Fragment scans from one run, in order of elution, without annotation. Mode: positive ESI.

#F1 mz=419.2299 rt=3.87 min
127.041 100; 417.221 46; 187.063 26; 103.039 25; 209.076 23; 245.134 22; 103.015 20; 289.087 20; 399.212 19; 207.135 19; 211.074 19; 217.113 19; 246.092 19; 233.073 18; 343.177 18; 147.055 18; 285.144 17; 99.033 16

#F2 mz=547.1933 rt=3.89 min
337.102 100; 233.080 14; 338.100 13; 335.187 4; 336.997 4

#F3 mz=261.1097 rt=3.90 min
135.048 100; 242.110 94; 177.093 86; 164.925 80; 217.120 78; 154.936 75; 123.047 74; 247.084 69; 88.094 62; 227.131 58; 243.185 55; 249.062 52; 242.997 38; 161.030 18

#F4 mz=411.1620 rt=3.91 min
411.163 100; 351.125 16; 409.258 14; 127.076 13; 143.113 11; 291.114 11; 329.146 11; 351.166 10; 252.175 10; 357.661 10; 409.212 10; 169.055 9; 267.055 9; 375.265 8; 123.077 8; 378.198 8; 227.115 8; 330.946 8

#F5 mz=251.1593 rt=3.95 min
251.160 100; 219.046 20; 235.165 15; 97.105 15; 109.104 13; 220.110 12; 100.077 11; 233.155 7; 234.178 7; 147.025 7; 193.112 5

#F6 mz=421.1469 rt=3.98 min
421.148 100; 419.236 4; 419.197 3; 269.166 2; 261.104 2; 171.108 2; 402.224 2; 351.245 2; 229.144 2; 369.276 2; 405.171 2; 419.133 1; 369.185 1; 153.137 1; 224.188 1; 285.163 1; 334.095 1; 241.071 1

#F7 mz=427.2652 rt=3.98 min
427.271 100; 425.194 12; 425.246 11; 425.301 6; 395.257 5; 167.113 5; 213.054 5; 209.152 5; 364.188 4; 112.092 4; 180.092 4; 339.077 4; 153.094 4; 345.134 4; 395.160 4; 225.158 4; 267.109 4; 294.115 4

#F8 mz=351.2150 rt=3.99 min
351.210 100; 349.170 58; 349.202 51; 257.108 23; 167.106 22; 143.096 18; 163.081 18; 261.022 17; 334.167 17; 291.110 16; 190.090 15; 85.089 14; 331.189 13; 149.043 13; 199.068 13; 225.150 13; 156.108 12; 165.117 12

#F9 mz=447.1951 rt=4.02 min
233.068 100; 261.105 83; 163.079 67; 233.093 61; 237.109 45; 445.241 45; 239.074 43; 273.030 43; 239.117 37; 149.053 36; 164.078 36; 165.085 36; 163.039 35; 309.075 33; 243.111 33; 261.057 33; 121.061 32; 112.070 31

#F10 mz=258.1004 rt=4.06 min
163.075 100; 164.077 73; 239.126 53; 258.100 46; 215.021 46; 105.033 44; 106.038 33; 240.127 33; 193.021 23; 229.066 23; 151.033 22; 239.166 19; 199.101 18; 165.083 17; 144.143 16; 241.075 16; 255.055 16; 133.010 15

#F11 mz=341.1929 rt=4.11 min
341.193 100; 163.075 16; 105.020 2; 325.124 2; 311.057 2; 183.055 1; 255.121 1; 279.196 1; 323.194 1; 151.062 1; 304.198 1; 339.093 1; 135.078 1; 175.080 1; 178.066 1; 301.054 1; 181.044 1; 97.066 1

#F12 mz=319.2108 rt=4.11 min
301.202 100; 215.125 75; 111.043 22; 147.067 22; 101.058 17; 216.128 17; 197.119 10; 302.187 10; 129.054 9; 179.094 7; 151.128 7; 130.060 6; 214.989 5; 301.121 5; 214.957 5; 216.078 4; 261.132 4

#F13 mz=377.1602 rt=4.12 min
258.099 100; 295.078 38; 277.078 22; 215.017 22; 313.093 22; 149.061 19; 375.181 18; 204.115 16; 296.088 11; 313.068 10; 261.112 9; 105.037 9; 222.088 9; 99.042 9; 160.996 8; 179.001 8; 127.073 8; 197.018 8

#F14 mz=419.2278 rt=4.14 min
401.201 100; 213.114 74; 261.105 70; 417.236 64; 417.337 36; 231.126 36; 213.090 33; 245.140 31; 399.236 30; 399.195 30; 247.134 28; 315.174 28; 295.083 28; 193.152 25; 363.172 25; 271.194 24; 385.113 24; 251.148 23

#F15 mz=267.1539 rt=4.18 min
267.153 100; 109.097 7; 249.155 6; 150.092 6; 207.131 6; 265.252 6; 208.106 5; 157.099 4; 231.119 4; 265.167 4; 191.104 4; 247.077 4; 265.131 4; 166.092 4; 177.120 3; 250.138 3; 231.160 2; 167.074 2

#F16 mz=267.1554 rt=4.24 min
267.155 100; 170.978 5; 249.134 4; 151.048 4; 125.061 4; 129.124 4; 181.094 3; 232.176 3; 205.118 3; 152.048 3; 163.115 3; 151.010 3; 127.099 3; 95.088 3; 231.124 3; 249.155 3; 143.079 2; 208.139 2

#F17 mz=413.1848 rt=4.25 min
149.057 100; 203.091 46; 398.331 43; 411.228 38; 283.158 37; 139.114 37; 411.194 36; 149.028 36; 211.100 34; 115.038 33; 295.153 33; 296.145 33; 272.223 30; 148.070 29; 235.135 29; 201.115 29; 247.209 28; 247.117 28

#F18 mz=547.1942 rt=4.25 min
337.097 100; 338.108 21; 233.081 13; 261.107 9; 279.158 8; 307.174 7; 544.295 6; 309.206 6; 336.871 6; 292.132 6; 308.155 5; 125.020 5; 504.213 5; 367.208 5; 418.254 4; 247.136 4; 307.149 4; 424.248 4

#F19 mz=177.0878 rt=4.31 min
177.086 100; 159.102 8

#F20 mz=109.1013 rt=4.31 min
109.103 100; 98.518 12

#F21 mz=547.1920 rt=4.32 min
337.102 100; 338.101 24; 233.075 17; 337.047 14; 249.140 8; 433.934 6; 305.173 6; 261.103 6; 293.156 6; 545.321 6; 165.057 5; 277.099 5; 307.186 5; 193.120 5; 253.144 5; 177.095 4; 163.074 4; 360.203 4

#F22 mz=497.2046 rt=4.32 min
261.109 100; 262.113 18; 495.234 11; 259.092 11; 257.113 7; 495.183 7; 377.144 7; 437.192 5; 133.107 5; 175.115 5; 283.151 5; 237.100 5; 495.384 5; 183.103 5; 337.092 4; 176.119 4; 495.294 4; 266.187 4

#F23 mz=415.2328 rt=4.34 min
230.215 100; 227.125 98; 125.096 83; 397.255 79; 261.110 77; 189.107 77; 302.230 72; 130.125 42; 395.202 36; 295.147 35; 398.211 35; 233.072 35; 413.222 32; 228.101 31; 275.099 30; 213.149 29; 398.249 29; 97.101 28

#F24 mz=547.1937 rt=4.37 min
337.103 100; 338.106 23; 233.068 19; 261.105 11; 335.185 7; 233.041 5; 201.115 5; 285.106 5; 234.072 5; 545.298 4; 339.104 4; 267.162 4; 325.201 4; 509.319 4

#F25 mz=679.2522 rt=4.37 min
365.135 100; 337.106 46; 366.143 15; 366.112 10; 338.110 9; 337.064 8; 351.222 7; 367.213 7

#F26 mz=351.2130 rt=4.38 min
351.212 100; 349.193 6; 220.142 3; 293.143 3; 157.121 2; 225.111 2; 245.050 2; 270.175 2; 173.092 2; 257.106 2; 317.151 2; 251.162 2; 107.090 2; 333.220 2; 287.198 2; 225.135 2; 335.307 2; 86.103 2

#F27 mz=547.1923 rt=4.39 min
337.103 100; 338.114 28; 233.072 15; 336.219 4; 335.185 4; 545.333 4

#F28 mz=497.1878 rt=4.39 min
261.107 100; 497.191 66; 233.082 30; 377.153 27; 337.101 16; 495.335 15; 153.091 12; 262.109 11; 337.155 11; 495.285 10; 438.172 10; 149.056 9; 337.062 9; 109.104 9; 164.112 9; 239.143 9; 278.211 8; 261.068 8

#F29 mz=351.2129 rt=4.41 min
351.210 100; 349.197 25; 333.198 7; 349.162 6; 349.241 6; 329.121 5; 333.132 5; 287.017 5; 308.222 5; 139.090 5; 313.223 4; 227.117 4; 303.183 4; 211.085 4; 264.165 4; 289.220 4; 239.177 4; 173.074 3

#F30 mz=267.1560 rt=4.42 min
267.155 100; 249.135 16; 246.032 10; 167.095 10; 178.124 9; 240.007 8; 250.073 8; 167.071 8; 136.123 7; 250.129 7; 175.139 6; 179.003 6; 223.131 6; 109.095 6; 238.097 5; 225.085 5; 245.052 4; 173.148 4

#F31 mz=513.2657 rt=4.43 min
513.265 100; 511.248 14; 510.286 2; 295.141 2; 351.207 2; 233.066 2; 261.116 2; 441.204 2; 353.204 1; 199.133 1; 276.171 1; 227.097 1; 267.151 1; 349.201 1; 301.112 1; 493.289 1; 457.358 1; 324.145 1

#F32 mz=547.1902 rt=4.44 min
337.104 100; 338.112 25; 233.071 21; 307.158 8; 337.040 7; 339.102 6; 335.156 5; 261.111 5; 351.215 4

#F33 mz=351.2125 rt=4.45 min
351.212 100; 349.200 10; 296.103 3; 257.132 3; 329.161 3; 263.209 3; 323.113 3; 149.059 3; 286.090 3; 345.657 3; 349.239 3; 99.078 2; 276.089 2; 305.114 2; 107.079 2; 333.298 2; 349.271 2; 159.112 2

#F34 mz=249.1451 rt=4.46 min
249.147 100; 93.071 11; 161.089 8; 159.109 5; 115.118 5; 126.961 5; 179.011 5; 215.016 5; 230.147 5; 152.048 4; 190.134 4; 91.033 2; 137.120 2

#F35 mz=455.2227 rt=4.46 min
261.113 100; 453.257 37; 262.113 29; 233.076 23; 439.235 20; 294.186 17; 269.117 16; 453.173 16; 141.097 16; 160.987 16; 436.257 14; 189.104 13; 262.058 13; 393.154 13; 163.076 13; 208.104 13; 166.136 13; 255.081 13

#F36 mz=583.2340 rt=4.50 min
583.235 100; 267.153 30; 523.211 16; 337.104 15; 201.121 12; 524.213 12; 463.195 11; 523.155 11; 581.371 10; 463.172 10; 343.144 10; 403.164 9; 581.229 8; 157.102 7; 177.135 6; 267.056 6; 416.241 6; 228.148 5

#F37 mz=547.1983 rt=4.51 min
337.105 100; 338.104 22; 545.327 8; 545.288 7; 338.069 6; 233.076 6; 544.292 5; 336.194 5; 149.058 5; 235.084 4; 261.097 4; 162.054 4; 234.092 4; 284.035 4

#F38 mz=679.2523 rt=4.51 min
365.134 100; 337.103 45; 366.141 19; 338.108 18; 353.231 5; 95.081 5; 339.111 5; 367.110 4

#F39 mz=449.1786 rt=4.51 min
449.178 100; 333.097 12; 447.266 7; 259.148 5; 447.226 4; 233.073 4; 447.317 4; 164.106 4; 429.248 4; 245.134 4; 246.139 4; 257.104 3; 105.068 3; 342.185 3; 265.314 3; 334.100 3; 241.148 2; 76.047 2

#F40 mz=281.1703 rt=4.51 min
281.169 100; 211.072 41; 225.088 19; 199.069 10; 107.052 9; 264.141 9; 147.082 7; 197.061 7; 263.147 7; 265.247 6; 119.086 6; 255.068 5; 85.064 5; 155.110 5; 127.038 5; 171.125 5; 163.080 5; 240.114 5

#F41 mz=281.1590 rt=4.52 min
281.161 100; 211.071 19; 197.061 16; 225.089 12; 263.147 12; 199.068 11; 99.080 9; 187.122 8; 121.065 8; 279.144 8; 95.042 8; 179.140 7; 85.104 7; 155.103 7; 186.853 7; 171.113 7; 241.030 7; 266.114 6

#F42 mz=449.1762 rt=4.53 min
449.177 100; 429.254 10; 233.069 8; 164.106 8; 447.250 8; 333.072 8; 293.190 7; 245.124 7; 259.158 7; 433.260 6; 189.141 6; 255.118 6; 293.159 6; 260.158 6; 285.152 6; 285.202 5; 230.074 5; 261.111 5

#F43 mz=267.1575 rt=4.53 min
265.129 100; 163.078 96; 127.032 84; 209.022 81; 249.148 81; 195.034 78; 249.205 78; 205.144 72; 237.114 72; 164.109 63; 174.993 63; 215.004 62; 167.099 59; 262.109 57; 253.043 50; 265.165 46; 197.010 41; 199.024 34

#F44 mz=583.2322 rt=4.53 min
583.235 100; 523.220 24; 201.118 19; 523.200 17; 337.108 12; 463.187 11; 129.068 9; 267.160 9; 343.147 9; 338.108 9; 581.340 9; 172.143 8; 183.119 8; 403.161 7; 465.181 7; 525.208 6; 347.178 6; 181.092 6

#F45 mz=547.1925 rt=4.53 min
337.104 100; 338.107 16; 337.049 8; 545.340 7; 261.096 5; 233.062 5; 545.299 5; 233.120 4

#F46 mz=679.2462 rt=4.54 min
365.133 100; 337.103 59; 366.126 16; 338.108 14; 677.164 5; 365.200 5; 367.212 5; 367.146 4

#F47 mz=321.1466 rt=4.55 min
321.144 100; 319.147 91; 319.184 18; 255.067 11; 165.087 11; 285.098 10; 168.815 9; 209.086 9; 319.083 8; 166.061 8; 285.153 8; 265.218 8; 149.063 8; 305.219 7; 91.054 7; 259.138 7; 175.113 7; 287.162 6

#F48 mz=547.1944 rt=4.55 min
337.102 100; 338.105 25; 233.077 15; 261.109 8; 545.352 7; 131.970 6; 337.025 6; 99.044 6; 267.140 5; 233.034 5; 545.261 4; 545.321 4; 307.135 4

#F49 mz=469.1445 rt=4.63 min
261.108 100; 233.079 71; 467.267 25; 467.211 24; 292.100 16; 347.123 15; 253.069 15; 288.195 14; 347.219 14; 370.192 14; 296.118 14; 194.104 13; 259.100 13; 453.299 12; 148.087 11; 181.066 11; 291.207 11; 165.133 11

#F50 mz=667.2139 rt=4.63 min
353.093 100; 337.105 64; 354.089 30; 338.112 28; 365.132 24; 353.199 23; 273.140 17; 338.092 16; 455.213 15; 665.390 14; 341.145 13; 344.105 12; 409.246 12; 351.224 11; 381.105 11; 615.417 10; 137.090 10; 443.287 10

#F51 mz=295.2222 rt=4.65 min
277.221 100; 278.221 56; 279.212 51; 277.176 47; 177.166 34; 173.131 33; 242.207 33; 133.099 31; 161.095 30; 175.148 29; 259.207 28; 95.083 27; 221.115 26; 121.097 25; 259.171 25; 293.093 25; 293.223 24; 93.067 24

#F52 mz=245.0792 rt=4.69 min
245.075 100; 203.032 18; 229.165 14; 191.174 13; 171.131 11

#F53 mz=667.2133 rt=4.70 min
353.097 100; 337.102 91; 354.098 21; 338.110 17; 335.168 11; 609.236 11; 549.228 8; 227.145 7; 335.220 7; 355.108 7; 337.190 6; 169.100 5; 339.111 5; 365.145 5; 336.989 5; 353.199 5; 336.186 5; 170.108 4

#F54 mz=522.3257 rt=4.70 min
520.291 100; 519.262 90; 519.303 90; 520.345 88; 367.156 83; 441.172 76; 181.136 75; 519.339 75; 277.182 71; 487.265 64; 307.151 63; 296.217 61; 165.070 59; 480.418 57; 216.138 56; 309.173 55; 109.105 53; 347.247 53

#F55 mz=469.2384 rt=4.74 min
469.234 100; 227.127 34; 261.105 18; 453.251 14; 245.137 12; 163.112 11; 467.275 11; 467.235 10; 228.131 10; 233.068 10; 467.216 8; 135.108 8; 227.096 8; 179.105 7; 189.116 6; 199.121 6; 234.089 6; 417.155 6

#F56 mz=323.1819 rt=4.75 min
323.178 100; 165.092 25; 193.122 19; 137.097 19; 312.063 16; 271.085 16; 244.048 16; 123.082 15; 280.047 15; 306.169 15; 275.101 14; 254.025 14; 161.097 14; 299.086 14; 307.242 13; 321.155 13; 241.144 13; 208.155 13

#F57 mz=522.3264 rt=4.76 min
415.230 100; 201.112 49; 487.290 45; 416.234 34; 505.294 29; 215.127 18; 522.332 16; 433.248 16; 101.057 16; 129.051 15; 329.163 12; 488.287 11; 147.065 10; 287.184 10; 183.097 9; 506.312 9; 401.195 9; 277.182 8

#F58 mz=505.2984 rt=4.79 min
415.235 100; 201.107 82; 487.288 63; 503.304 54; 503.250 47; 261.109 39; 233.058 39; 329.171 37; 433.242 37; 401.212 32; 183.096 32; 249.095 30; 155.111 28; 215.124 28; 129.061 25; 157.073 23; 329.123 23; 233.136 21

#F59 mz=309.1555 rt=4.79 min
307.193 100; 235.074 86; 293.208 80; 307.158 75; 123.044 55; 214.067 52; 147.037 50; 161.044 49; 290.181 48; 98.075 47; 177.099 45; 255.056 45; 274.184 43; 179.107 42; 256.171 42; 221.044 41; 230.024 41; 291.170 41

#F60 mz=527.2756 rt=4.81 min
527.281 100; 233.064 15; 319.202 14; 525.294 11; 525.250 8; 235.145 7; 223.058 6; 321.147 6; 524.258 6; 234.055 6; 287.071 6; 215.176 6; 347.195 6; 525.359 6; 181.123 6; 472.384 6; 122.102 5; 263.058 5

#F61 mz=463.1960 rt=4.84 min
463.195 100; 461.220 19; 163.036 15; 217.078 15; 269.134 14; 261.104 13; 191.104 11; 243.085 11; 221.073 11; 287.174 10; 461.295 10; 207.089 10; 126.100 10; 346.226 10; 275.151 9; 399.293 9; 220.976 9; 181.122 9

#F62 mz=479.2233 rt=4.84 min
233.078 100; 234.077 19; 269.132 15; 477.244 6; 477.278 5; 477.324 5; 236.069 5

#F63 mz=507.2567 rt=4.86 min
261.108 100; 262.102 16; 505.263 11; 505.216 11; 505.304 11; 261.058 11; 262.130 9; 233.078 7; 203.125 7; 203.174 7; 392.125 7; 269.134 6; 277.099 6; 193.152 6; 259.093 6; 267.156 6; 465.088 6; 415.190 6

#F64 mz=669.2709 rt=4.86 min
669.274 100; 609.240 28; 549.225 26; 489.201 17; 169.103 15; 550.216 13; 365.130 12; 287.162 11; 352.218 11; 610.248 11; 169.084 10; 419.230 9; 337.109 8; 337.089 8; 355.107 8; 421.236 8; 351.217 7; 324.218 7

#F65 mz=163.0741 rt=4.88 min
105.028 100; 106.035 81

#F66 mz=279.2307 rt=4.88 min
95.086 100; 123.117 90; 277.179 75; 233.220 70; 261.217 49; 217.111 43; 277.131 41; 125.061 40; 153.090 39; 245.209 38; 159.101 38; 147.127 35; 263.247 34; 127.069 33; 160.996 31; 257.046 31; 263.217 31; 250.219 29

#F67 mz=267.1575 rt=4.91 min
245.027 100; 249.145 100; 165.102 93; 177.119 84; 179.146 77; 245.043 75; 111.115 69; 106.026 67; 251.115 67; 207.137 66; 251.162 64; 105.025 60; 233.190 59; 251.204 59; 263.066 58; 163.026 55; 231.177 55; 250.118 55

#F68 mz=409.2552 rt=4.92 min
409.252 100; 407.192 4; 193.126 4; 183.097 3; 261.118 3; 407.229 3; 369.176 3; 195.065 3; 215.135 3; 109.060 3; 223.132 3; 207.097 3; 81.075 3; 131.068 3; 288.191 3; 312.128 3; 285.885 3; 356.183 3

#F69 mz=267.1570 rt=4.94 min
267.155 100; 152.061 13; 87.046 11; 177.126 11; 209.056 9; 164.110 8; 185.125 8; 139.082 8; 162.975 8; 192.027 8; 163.074 7; 196.135 7; 205.192 7; 215.136 7; 250.177 6; 245.055 6; 265.139 6; 177.104 5

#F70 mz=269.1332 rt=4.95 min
251.212 100; 165.089 47; 131.084 45; 247.089 44; 177.130 40; 111.046 39; 99.048 38; 205.191 38; 245.051 37; 109.102 36; 253.177 35; 267.101 33; 113.086 32; 207.831 29; 250.121 26; 233.180 24; 249.142 24; 267.135 22

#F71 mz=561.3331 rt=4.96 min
561.339 100; 543.302 86; 227.120 73; 351.198 48; 171.104 48; 213.116 42; 387.245 34; 175.091 32; 543.266 32; 228.122 31; 245.140 31; 369.214 30; 195.105 28; 337.084 27; 442.199 27; 489.303 26; 323.187 25; 355.204 24

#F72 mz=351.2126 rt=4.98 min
351.208 100; 107.052 17; 223.142 17; 99.081 16; 335.217 15; 349.200 15; 166.053 15; 245.052 14; 164.949 13; 349.231 13; 179.131 12; 224.136 12; 171.099 11; 189.134 11; 235.062 11; 239.078 11; 201.061 11; 175.147 10

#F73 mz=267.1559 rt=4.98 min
267.156 100; 265.147 14; 199.096 12; 193.038 9; 221.190 9; 171.055 9; 205.118 8; 177.094 8; 95.047 7; 251.177 7; 175.005 7; 204.179 7; 219.022 7; 249.129 6; 249.150 6; 151.110 5; 169.125 5; 248.998 5

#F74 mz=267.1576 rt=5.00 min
267.155 100; 179.137 10; 141.119 9; 265.128 8; 243.016 8; 249.153 8; 244.969 8; 245.070 8; 225.144 7; 251.182 7; 177.121 6; 250.151 5; 185.133 5; 99.071 4; 97.118 4

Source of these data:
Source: Homo sapiens
Acquired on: maXis
Preparation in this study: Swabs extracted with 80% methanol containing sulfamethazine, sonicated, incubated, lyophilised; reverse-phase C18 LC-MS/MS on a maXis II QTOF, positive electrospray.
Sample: clinical group: deceased; method: reverse phase C18, positive ESI, maXis II; treatment: decomposition of donor body outdoors; extract: 80% methanol; material: skin swab
Study: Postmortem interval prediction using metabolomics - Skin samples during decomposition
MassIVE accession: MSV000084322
